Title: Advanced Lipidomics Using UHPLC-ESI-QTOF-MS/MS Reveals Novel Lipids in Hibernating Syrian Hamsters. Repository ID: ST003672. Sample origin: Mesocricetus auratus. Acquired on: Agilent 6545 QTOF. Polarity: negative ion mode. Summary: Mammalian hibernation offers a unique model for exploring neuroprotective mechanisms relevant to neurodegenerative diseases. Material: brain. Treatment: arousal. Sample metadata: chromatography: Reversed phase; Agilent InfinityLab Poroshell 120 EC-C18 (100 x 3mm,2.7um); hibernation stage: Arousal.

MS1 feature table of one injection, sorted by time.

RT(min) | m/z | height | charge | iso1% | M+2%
11.07 | 442.264 | 8.9e2 | - | - | -
11.07 | 1028.540 | 8.4e2 | 1 | 64 | -
11.08 | 864.535 | 2.4e3 | - | - | -
11.08 | 946.537 | 1.4e3 | - | - | -
11.08 | 1050.619 | 8.2e2 | 1 | 77 | -
11.08 | 782.531 | 5.0e3 | - | - | -
11.10 | 968.617 | 1.6e3 | - | - | -
11.11 | 817.560 | 8.3e2 | - | - | -
11.12 | 841.603 | 3.1e3 | 1 | 65 | -
11.12 | 844.580 | 1.2e3 | 1 | 73 | -
11.13 | 867.599 | 1.1e3 | - | - | -
11.13 | 582.369 | 1.7e3 | 1 | 55 | -
11.13 | 1222.616 | 8.3e2 | - | - | -
11.14 | 886.614 | 4.6e3 | 1 | 39 | -
11.14 | 102.931 | 9.4e2 | - | - | -
11.14 | 522.276 | 8.0e2 | - | - | -
11.15 | 994.641 | 5.4e3 | 1 | 50 | 21
11.15 | 1016.623 | 4.0e3 | 1 | 59 | 22
11.15 | 997.012 | 1.6e3 | - | - | -
11.15 | 815.619 | 1.4e3 | - | - | -
11.15 | 769.557 | 1.3e3 | - | - | -
11.15 | 1140.614 | 1.3e3 | 1 | 52 | -
11.15 | 1076.640 | 9.3e2 | 1 | 61 | -
11.15 | 157.122 | 7.9e2 | - | - | -
11.16 | 934.619 | 3.6e3 | 1 | 54 | 22
11.16 | 1098.625 | 1.6e3 | 1 | 67 | -
11.16 | 132.922 | 1.2e3 | - | - | -
11.16 | 928.602 | 1.0e3 | - | - | -
11.17 | 902.566 | 5.9e3 | 1 | 61 | 27
11.17 | 850.543 | 2.5e3 | 1 | 49 | 95
11.17 | 854.578 | 1.7e3 | 1 | 77 | -
11.17 | 1054.884 | 1.1e3 | 1 | 70 | -
11.17 | 956.560 | 9.7e2 | 1 | 59 | -
11.17 | 483.302 | 8.5e2 | - | - | -
11.18 | 855.632 | 6.1e3 | - | - | -
11.18 | 874.556 | 2.1e3 | 1 | 59 | -
11.18 | 1110.819 | 1.2e3 | 1 | 70 | -
11.18 | 703.567 | 1.1e3 | - | - | -
11.18 | 915.611 | 8.0e2 | - | - | -
11.18 | 870.645 | 5.6e3 | 1 | 48 | -
11.18 | 898.676 | 4.3e3 | 1 | 56 | 17
11.18 | 858.644 | 4.1e3 | - | - | -
11.18 | 768.553 | 2.3e3 | - | - | -
11.18 | 1096.805 | 1.6e3 | 1 | 70 | 40
11.18 | 1076.835 | 1.5e3 | 1 | 77 | -
11.18 | 888.634 | 1.3e3 | 1 | 57 | -
11.18 | 187.097 | 1.2e3 | - | - | -
11.18 | 700.585 | 1.0e3 | 1 | 52 | -
11.18 | 1083.793 | 9.9e2 | - | - | -
11.18 | 812.569 | 7.9e2 | - | - | -
11.19 | 1048.805 | 2.3e3 | 1 | 60 | 31
11.19 | 1062.821 | 1.9e3 | 1 | 69 | 32
11.19 | 482.298 | 1.3e3 | - | - | -
11.19 | 869.647 | 1.2e3 | - | - | -
11.19 | 756.555 | 8.9e2 | - | - | -
11.19 | 489.251 | 8.5e2 | - | - | -
11.19 | 675.537 | 7.8e2 | - | - | -
11.19 | 691.553 | 7.7e2 | - | - | -
11.20 | 299.258 | 1.3e3 | - | - | -
11.20 | 1090.849 | 9.6e2 | - | - | -
11.21 | 1498.164 | 4.4e3 | 1 | 93 | 54
11.21 | 1042.638 | 1.5e3 | 1 | 53 | -
11.21 | 1082.789 | 1.3e3 | - | - | -
11.21 | 306.217 | 9.8e2 | - | - | -
11.21 | 812.292 | 8.9e2 | - | - | -
11.21 | 1137.561 | 8.9e2 | - | - | -
11.21 | 872.650 | 8.6e2 | - | - | -
11.21 | 895.660 | 8.5e2 | - | - | -
11.22 | 648.286 | 2.7e3 | - | - | -
11.22 | 701.491 | 1.3e3 | 1 | 56 | -
11.22 | 1122.820 | 9.8e2 | - | - | -
11.22 | 961.638 | 8.9e2 | - | - | -
11.22 | 304.046 | 8.3e2 | - | - | -
11.22 | 1178.546 | 7.9e2 | - | - | -
11.22 | 355.284 | 7.7e2 | - | - | -
11.23 | 956.612 | 4.7e3 | 1 | 62 | 30
11.23 | 928.583 | 3.8e3 | 1 | 53 | -
11.23 | 881.648 | 3.8e3 | - | - | -
11.23 | 842.630 | 3.5e3 | 1 | 53 | 23
11.23 | 896.658 | 3.1e3 | 1 | 63 | -
11.23 | 924.692 | 2.5e3 | 1 | 61 | -
11.23 | 1020.656 | 2.3e3 | 1 | 54 | -
11.23 | 1055.559 | 1.9e3 | - | - | -
11.23 | 1074.820 | 1.5e3 | 1 | 66 | -
11.23 | 822.626 | 1.3e3 | 1 | 59 | -
11.23 | 1088.835 | 1.2e3 | 1 | 74 | -
11.23 | 872.504 | 1.2e3 | 1 | 58 | -
11.23 | 880.592 | 9.5e2 | - | - | -
11.23 | 1108.805 | 9.1e2 | 1 | 74 | -
11.23 | 1136.836 | 8.5e2 | - | - | -
11.23 | 703.561 | 8.2e2 | - | - | -
11.23 | 928.670 | 7.8e2 | - | - | -
11.23 | 938.653 | 6.1e3 | 1 | 51 | -
11.23 | 1524.179 | 5.2e3 | 1 | 88 | 43
11.23 | 876.558 | 1.6e3 | 1 | 57 | 95
11.23 | 708.307 | 1.4e3 | - | - | -
11.23 | 730.289 | 1.4e3 | 1 | 40 | -
11.23 | 685.523 | 1.1e3 | - | - | -
11.23 | 790.310 | 1.0e3 | - | - | -
11.24 | 784.502 | 2.1e3 | 1 | 45 | -
